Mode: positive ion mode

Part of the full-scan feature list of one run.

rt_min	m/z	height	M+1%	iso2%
15.10	620.615	1.5e1	-	-
15.10	497.494	1.3e1	-	-
15.10	648.673	1.3e1	-	-
15.11	551.524	1.3e1	-	-
15.11	624.659	1.2e1	-	-
15.12	574.546	1.7e1	-	-
15.12	508.497	1.7e1	-	-
15.12	494.813	1.7e1	-	-
15.12	587.515	5.1e0	-	-
15.13	241.893	2.5e1	-	-
15.13	603.564	9.1e0	-	-
15.14	562.532	1.9e1	-	-
15.14	113.965	1.6e1	-	-
15.14	582.613	1.4e1	-	-
15.15	548.529	2.0e1	-	-
15.15	113.520	1.9e1	-	-
15.15	494.477	1.4e1	-	-
15.15	576.551	1.3e1	-	-
15.15	603.584	1.1e1	-	-
15.15	112.798	5.1e0	-	-
15.15	664.662	2.1e1	-	-
15.15	715.210	1.4e1	-	-
15.15	605.597	1.0e1	-	-
15.16	510.503	3.1e1	-	-
15.16	161.981	7.1e0	-	-
15.16	452.438	7.1e0	-	-
15.17	102.128	1.9e1	-	-
15.17	338.354	1.8e1	-	-
15.17	101.967	1.4e1	-	-
15.18	550.533	2.5e1	-	-
15.18	100.962	2.3e1	-	-
15.19	117.965	3.1e1	-	-
15.19	632.619	2.0e1	-	-
15.19	592.599	1.7e1	-	-
15.19	512.513	1.6e1	-	-
15.19	507.275	1.2e1	-	-
15.19	147.951	1.0e1	-	-
15.19	513.535	6.1e0	-	-
15.20	453.786	3.1e1	-	-
15.20	484.496	1.4e1	-	-
